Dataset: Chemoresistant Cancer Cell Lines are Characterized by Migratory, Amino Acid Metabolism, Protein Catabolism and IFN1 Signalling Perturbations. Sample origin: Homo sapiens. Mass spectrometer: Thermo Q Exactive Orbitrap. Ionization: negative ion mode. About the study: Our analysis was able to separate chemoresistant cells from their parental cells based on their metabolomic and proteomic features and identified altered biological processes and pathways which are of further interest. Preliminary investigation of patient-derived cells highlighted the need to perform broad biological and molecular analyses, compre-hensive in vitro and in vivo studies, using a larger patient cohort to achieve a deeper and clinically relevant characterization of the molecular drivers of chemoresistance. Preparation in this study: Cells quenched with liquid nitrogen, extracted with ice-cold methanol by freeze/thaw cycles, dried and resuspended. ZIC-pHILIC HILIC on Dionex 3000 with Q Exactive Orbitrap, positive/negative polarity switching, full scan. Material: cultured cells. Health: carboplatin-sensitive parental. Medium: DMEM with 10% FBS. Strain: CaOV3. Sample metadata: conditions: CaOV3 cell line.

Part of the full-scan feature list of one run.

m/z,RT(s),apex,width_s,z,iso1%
154.0571,671,6.3e5,13,-,-
203.0671,671,1.3e6,19,-,-
89.0197,671,7.1e5,9,-,-
739.4962,672,1.0e6,34,-,-
352.1331,672,9.2e5,9,-,-
677.4956,672,6.8e5,22,-,-
369.1327,672,6.0e5,8,-,-
145.0258,673,1.1e6,3,-,-
424.1821,673,6.8e5,12,-,-
426.1805,673,6.7e5,14,-,-
334.8744,673,5.6e5,13,-,-
203.8686,673,5.4e5,22,-,-
259.1293,674,1.4e6,15,-,-
89.0334,674,6.9e5,5,-,-
308.1346,674,6.7e5,21,-,-
243.9437,675,1.3e6,13,-,-
301.7667,675,1.3e6,47,-,-
293.1137,675,1.0e6,15,-,-
598.3821,675,8.7e5,25,-,-
89.0189,675,8.4e5,20,-,-
474.6274,676,2.0e6,35,-,-
472.6293,676,1.9e6,37,-,-
293.0987,676,9.8e5,11,-,-
563.5604,676,6.4e5,14,-,-
392.6971,676,5.7e5,24,-,-
455.1333,677,7.2e5,10,-,-
784.1486,678,1.0e6,16,-,-
226.0828,678,8.4e5,12,-,-
203.0980,678,6.8e5,10,-,-
116.0501,679,1.4e6,17,-,-
476.6255,679,1.3e6,40,-,-
159.0658,679,1.2e6,14,-,-
142.0657,679,6.5e5,11,-,-
276.1084,680,1.1e6,15,-,-
216.1132,681,2.8e6,16,-,-
225.0641,681,2.2e6,19,1,16
367.1351,681,1.9e6,15,-,-
469.0926,681,9.8e5,13,-,-
480.1891,681,7.7e5,14,-,-
424.1727,681,6.0e5,11,-,-
429.1533,682,2.2e6,14,1,31
145.0976,682,5.5e5,15,-,-
98.0244,683,6.4e5,22,-,-
292.1031,684,5.8e5,15,-,-
401.6628,685,1.9e6,22,-,-
145.0295,686,4.6e6,5,-,-
414.1698,686,1.1e6,16,-,-
397.0914,686,8.2e5,12,-,-
154.0872,686,5.8e5,24,-,-
403.6606,688,1.6e6,21,-,-
405.6586,688,1.3e6,22,-,-
371.1215,688,9.4e5,10,-,-
145.0791,688,9.3e5,6,-,-
366.1399,689,3.1e6,19,-,-
119.0348,689,1.4e6,19,-,-
399.6649,689,9.4e5,23,-,-
138.8597,689,7.9e5,25,-,-
222.0977,689,7.8e5,12,-,-
300.7579,689,7.0e5,11,-,-
381.6989,690,3.8e6,45,-,-
316.7258,690,3.2e6,25,-,-
145.0947,690,1.6e6,5,-,-
232.0643,690,1.1e6,15,-,-
368.1551,690,1.1e6,13,-,-
89.0340,690,8.3e5,14,-,-
205.8215,691,6.3e5,14,-,-
389.6908,691,6.3e5,27,-,-
376.1175,691,7.2e5,13,-,-
144.9752,692,8.0e5,15,-,-
130.0912,692,6.2e5,8,-,-
203.8239,692,6.1e5,9,-,-
242.9484,693,4.9e6,35,-,-
209.8272,693,2.3e6,31,-,-
305.7628,693,1.0e6,49,-,-
585.2034,693,7.5e5,16,-,-
277.8527,693,6.7e5,10,-,-
144.9837,694,1.8e6,5,-,-
236.7586,694,1.0e6,11,-,-
292.7498,694,6.7e5,8,-,-
118.8968,695,7.0e5,16,-,-
351.0684,695,6.9e5,27,-,-
487.3048,696,9.9e5,38,-,-
353.0293,696,7.6e5,10,-,-
145.0215,697,1.5e6,14,-,-
597.3861,698,1.8e6,23,-,-
145.0962,699,3.2e6,7,-,-
320.1153,699,1.0e6,13,-,-
577.3260,699,8.3e5,5,-,-
306.0764,700,6.8e5,32,-,-
423.8138,700,6.6e5,17,-,-
101.0554,701,7.1e5,10,-,-
297.0835,701,2.6e6,12,-,-
124.9909,701,1.7e6,19,-,-
364.9800,701,1.2e6,11,-,-
250.9219,703,1.5e6,12,-,-
145.0894,703,1.0e6,5,-,-
145.9338,704,3.0e6,6,-,-
146.0821,704,2.7e6,13,-,-
144.1747,704,2.7e6,6,-,-
145.0996,704,2.1e6,9,-,-
